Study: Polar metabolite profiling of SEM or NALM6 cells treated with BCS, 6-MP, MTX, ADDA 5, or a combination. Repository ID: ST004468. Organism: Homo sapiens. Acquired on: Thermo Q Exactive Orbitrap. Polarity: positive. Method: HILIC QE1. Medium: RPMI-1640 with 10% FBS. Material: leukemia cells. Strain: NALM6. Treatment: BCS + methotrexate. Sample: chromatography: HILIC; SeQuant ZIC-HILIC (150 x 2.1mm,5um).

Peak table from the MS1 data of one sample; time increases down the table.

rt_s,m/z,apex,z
667,135.055,7.5e4,-
667,254.120,5.5e4,-
667,170.044,5.2e4,-
667,537.191,5.0e4,-
667,170.081,4.9e4,-
667,475.083,4.6e4,-
667,198.185,4.5e4,-
667,166.086,4.2e4,-
667,286.097,4.1e4,-
667,244.088,4.0e4,-
669,154.990,6.8e5,-
669,165.983,5.0e5,-
669,183.010,4.4e5,-
669,72.068,3.4e5,-
669,95.060,3.2e5,-
669,139.018,2.8e5,-
669,196.016,1.8e5,-
669,112.087,1.1e5,-
669,152.056,9.6e4,-
669,113.963,8.9e4,-
669,122.071,8.9e4,-
669,412.389,8.5e4,-
669,209.055,8.2e4,-
669,143.081,6.9e4,-
669,234.148,6.3e4,-
669,180.078,6.2e4,-
669,134.966,6.2e4,-
669,206.055,6.1e4,-
669,120.055,6.1e4,-
669,162.066,6.1e4,-
669,150.018,4.7e4,-
669,164.034,4.6e4,-
669,485.219,4.5e4,-
669,212.055,4.3e4,-
669,241.081,4.1e4,-
671,454.096,2.7e5,1
671,178.071,1.1e5,-
671,305.141,6.9e4,-
671,189.196,5.6e4,-
671,186.039,5.0e4,-
671,364.050,4.0e4,-
672,445.382,5.9e4,-
672,467.114,5.8e4,-
676,263.087,2.2e5,-
676,245.077,1.3e5,-
676,410.374,1.1e5,-
676,621.318,8.7e4,-
676,675.168,8.5e4,-
676,525.280,7.0e4,-
676,827.753,6.6e4,-
677,126.055,3.1e5,-
677,190.118,1.1e5,-
679,249.071,1.7e5,-
679,709.647,9.0e4,-
679,621.192,6.6e4,-
679,137.045,5.3e4,-
680,144.065,4.7e5,1
680,435.219,2.7e5,-
680,438.220,2.2e5,-
680,365.101,2.0e5,1
680,461.358,1.7e5,-
680,370.167,1.6e5,-
680,386.080,1.3e5,-
680,319.065,1.1e5,-
680,710.363,1.0e5,-
680,710.505,7.9e4,-
680,320.108,6.2e4,-
680,261.993,6.1e4,-
680,513.119,5.7e4,-
680,180.095,4.7e4,-
680,172.060,4.5e4,-
680,131.053,4.1e4,-
680,227.183,3.9e4,-
680,399.346,3.8e4,-
680,210.060,3.7e4,-
680,421.334,3.6e4,-
682,320.061,2.8e5,-
682,710.077,2.1e5,-
682,710.220,1.5e5,-
682,828.089,1.2e5,-
682,384.076,1.0e5,-
682,206.083,9.9e4,-
682,503.230,8.8e4,-
682,706.081,7.5e4,-
682,485.090,6.6e4,-
682,362.070,5.9e4,-
682,507.259,5.8e4,-
682,136.075,4.7e4,-
682,100.076,4.1e4,-
684,444.031,4.0e5,1
684,613.125,2.8e5,1
684,176.103,2.7e5,-
684,502.002,2.0e5,-
684,245.040,7.0e4,-
684,115.039,7.0e4,-
684,466.013,6.7e4,-
684,337.076,5.9e4,-
684,380.093,5.6e4,-
684,170.092,4.7e4,-
684,113.034,4.6e4,-
684,227.175,3.9e4,-
684,140.045,3.7e4,-
685,125.084,6.6e5,-
685,484.975,3.7e5,1
685,709.934,1.9e5,-
685,284.060,1.3e5,-
685,506.958,8.3e4,-
685,123.079,7.6e4,-
685,100.039,6.0e4,-
685,119.081,5.8e4,-
685,163.111,5.7e4,-
685,97.039,5.2e4,-
685,389.032,4.9e4,-
685,164.034,4.8e4,-
685,91.050,4.8e4,-
685,128.107,4.4e4,-
685,198.185,4.1e4,-
687,139.123,7.3e5,-
687,709.790,1.6e5,-
687,827.921,1.0e5,2
689,124.082,4.3e5,-
689,310.008,1.8e5,-
689,386.162,1.7e5,-
689,124.094,1.4e5,-
689,124.051,1.2e5,-
689,602.020,9.1e4,-
689,124.125,7.7e4,-
689,416.985,7.1e4,-
689,124.072,6.8e4,-
689,828.589,6.0e4,-
689,635.106,4.8e4,-
689,495.108,4.4e4,-
689,190.061,3.7e4,-
690,363.066,4.5e5,1
690,176.994,1.4e5,-
690,292.982,1.4e5,-
690,314.963,1.1e5,-
690,621.568,8.0e4,-
690,417.969,6.5e4,-
690,396.077,6.5e4,-
690,385.048,5.7e4,-
690,271.095,4.0e4,-
692,137.034,4.1e4,-
694,100.082,5.2e4,-
694,406.949,4.0e4,-
695,124.082,4.0e5,-
695,362.082,3.5e5,-
695,341.003,3.4e5,-
695,362.985,2.6e5,-
695,384.967,1.8e5,-
695,400.970,7.6e4,-
695,152.056,6.8e4,-
695,263.123,5.6e4,-
695,398.092,5.1e4,-
695,319.076,4.7e4,-
695,384.064,4.5e4,-
695,286.097,4.2e4,-
695,158.081,4.0e4,-
695,163.133,4.0e4,-
695,227.102,4.0e4,-
695,828.755,3.8e4,-
697,518.256,3.8e5,-
697,606.084,1.8e5,-
697,461.103,1.1e5,-
697,621.443,1.1e5,-
697,238.089,6.1e4,-
697,343.147,5.7e4,-
697,162.066,5.0e4,-
697,180.077,4.4e4,-
697,233.085,4.0e4,-
697,203.102,3.6e4,-
697,367.096,3.5e4,-
697,108.044,3.5e4,-
698,378.066,9.7e4,-
698,212.164,5.0e4,-
698,127.086,4.6e4,-
698,368.164,4.6e4,-
698,72.044,3.3e4,-
700,125.084,5.7e5,-
700,383.021,1.6e5,-
700,406.058,6.3e4,-
700,419.113,4.0e4,-
700,421.335,3.4e4,-
700,227.175,3.3e4,-
702,361.039,2.0e5,-
702,160.097,5.1e4,-
702,279.101,4.9e4,-
702,227.183,4.6e4,-
702,278.087,4.3e4,-
702,159.076,3.4e4,-
702,154.086,3.4e4,-
702,282.115,3.0e4,-
703,124.082,3.3e5,-
703,483.991,2.6e5,-
705,507.109,5.7e4,-
705,302.245,5.6e4,-
705,398.995,5.2e4,-
705,259.088,4.1e4,-
705,353.003,4.0e4,-
705,122.060,3.8e4,-
707,284.069,6.3e5,1
707,241.027,1.7e5,-
707,359.058,7.4e4,-
707,392.082,5.6e4,-
707,179.027,4.9e4,-
707,456.231,4.1e4,-
707,73.076,4.0e4,-
707,428.021,3.0e4,-
707,130.086,2.8e4,-
708,243.965,2.2e5,-
708,255.043,2.0e5,-
708,828.255,1.3e5,-
708,227.048,8.9e4,-
708,284.991,5.4e4,-
708,493.093,4.8e4,-
708,663.452,4.5e4,-
708,386.012,4.4e4,-
708,189.196,4.4e4,-
708,301.089,4.4e4,-
708,271.095,4.3e4,-
708,464.940,3.6e4,-
708,285.155,3.6e4,-
708,241.064,3.5e4,-
710,181.990,8.5e4,-
710,440.943,6.8e4,-
710,168.011,6.7e4,-
710,248.040,4.7e4,-
710,212.037,4.5e4,-
710,286.139,4.4e4,-
710,140.045,4.3e4,-
710,320.001,4.1e4,-
710,537.191,4.0e4,-
710,126.087,3.2e4,-
710,168.069,3.0e4,-
710,100.039,2.9e4,-
711,640.044,1.1e5,-
711,360.055,8.8e4,-
711,245.077,7.9e4,-
711,464.080,6.4e4,-
711,828.589,5.5e4,-
711,184.006,4.6e4,-
711,178.061,3.3e4,-
713,344.049,4.3e5,1
713,633.160,2.8e5,1
713,407.043,1.6e5,-
713,288.082,1.2e5,-
713,350.057,7.0e4,-
713,364.146,5.1e4,-
713,206.055,4.9e4,-
713,197.055,4.3e4,-
713,156.149,3.7e4,-
713,260.185,3.4e4,-
715,403.061,2.0e5,-
715,402.087,1.8e5,-
715,289.066,1.2e5,-
715,351.151,9.7e4,-
715,159.040,9.0e4,-
715,425.043,7.9e4,-
715,198.185,5.0e4,-
715,376.005,3.9e4,-
715,231.097,3.5e4,-
715,156.102,3.5e4,-
715,223.071,3.3e4,-
716,407.985,1.2e5,-
716,710.362,6.2e4,-
716,710.507,4.4e4,-
716,180.029,3.5e4,-
716,167.034,2.8e4,-
718,189.159,1.7e5,-
718,480.098,1.4e5,-
718,463.071,6.2e4,-
718,412.940,4.4e4,-
718,372.948,3.3e4,-
718,206.044,3.2e4,-
718,194.084,2.7e4,-
720,520.104,9.5e4,-
720,254.121,3.6e4,-
720,208.060,3.3e4,-
720,72.044,2.8e4,-
721,125.084,5.5e5,-
721,424.101,2.2e5,-
721,621.442,4.1e4,-
721,166.086,3.6e4,-
721,278.121,3.5e4,-
721,127.086,3.4e4,-
721,170.044,3.3e4,-
721,227.175,3.2e4,-
721,242.175,2.7e4,-
723,712.218,2.9e4,-
725,369.249,8.8e4,-
725,406.058,3.5e4,-
725,172.071,3.4e4,-
726,333.092,5.2e4,-
728,270.115,3.1e4,-
728,154.086,2.7e4,-
729,116.070,4.1e5,-
729,133.097,2.8e5,-
729,115.086,9.2e4,-
729,162.961,8.4e4,-
729,334.076,6.9e4,-
729,180.972,4.8e4,-
729,181.014,3.8e4,-
729,449.336,3.6e4,-
729,341.003,3.1e4,-
731,182.190,3.3e4,-
731,160.133,2.8e4,-
733,227.102,4.3e4,-
733,438.098,3.9e4,-
733,330.336,3.6e4,-
733,456.231,3.0e4,-
734,403.118,5.1e4,-
734,168.076,3.3e4,-
736,99.079,9.1e5,-
736,125.084,4.5e5,-
736,185.111,9.6e4,-
736,124.123,8.1e4,-
736,139.988,4.5e4,-
736,184.943,4.2e4,-
736,396.077,3.1e4,-
738,124.082,2.8e5,-
738,142.061,4.4e4,-
738,154.044,3.7e4,-
738,372.238,3.4e4,-
738,171.028,3.3e4,-
738,100.039,3.2e4,-
738,200.012,3.1e4,-
738,212.055,3.0e4,-
738,286.139,2.7e4,-
739,408.113,2.9e5,1
739,386.071,9.7e4,-
739,327.034,4.4e4,-
739,352.169,3.2e4,-
739,140.045,3.1e4,-
739,390.958,2.9e4,-
739,537.191,2.9e4,-
741,385.037,6.4e5,1
741,380.082,3.0e5,1
741,401.011,2.2e5,1
741,345.045,2.1e5,-
741,563.977,8.7e4,-
741,317.050,6.2e4,-
741,407.019,5.4e4,-
741,358.076,5.3e4,-
741,158.986,4.5e4,-
741,381.171,3.8e4,-
741,156.102,3.4e4,-
741,596.943,3.0e4,-
743,545.981,1.7e5,-
743,586.993,4.7e4,-
743,204.050,4.3e4,-
743,339.055,3.8e4,-
743,533.292,3.0e4,-
743,152.107,2.9e4,-
744,183.040,2.8e4,-
746,152.056,1.6e5,-
746,191.164,3.6e4,-
746,164.143,3.6e4,-
746,147.080,3.2e4,-
747,125.084,5.1e5,-
747,347.072,2.3e5,-
747,444.031,1.1e5,-
747,369.054,5.9e4,-
747,214.118,4.4e4,-
747,302.247,3.7e4,-
747,618.942,3.7e4,-
747,497.096,3.6e4,-
747,286.097,3.5e4,-
747,254.121,3.3e4,-
747,168.069,3.1e4,-
747,72.044,3.1e4,-
747,308.167,3.0e4,-
747,172.060,3.0e4,-
747,122.060,2.9e4,-
747,154.122,2.7e4,-
749,439.044,1.0e5,-
749,137.046,4.0e4,-
749,97.991,3.2e4,-
751,230.113,5.1e4,-
751,567.962,4.9e4,-
751,182.077,3.5e4,-
751,137.034,3.4e4,-
751,381.050,3.3e4,-
751,154.086,3.2e4,-
751,170.096,3.2e4,-
751,376.005,3.0e4,-
751,428.021,2.7e4,-
754,193.143,2.7e4,-
756,124.082,3.3e5,-
756,161.128,1.2e5,-
756,371.022,8.2e4,-
756,377.119,4.9e4,-
756,97.076,4.4e4,-
756,186.039,3.8e4,-
756,473.264,3.6e4,-
756,160.071,3.5e4,-
756,363.010,3.4e4,-
756,327.008,3.2e4,-
756,112.087,2.8e4,-
757,144.102,7.2e4,-
757,393.004,4.3e4,-
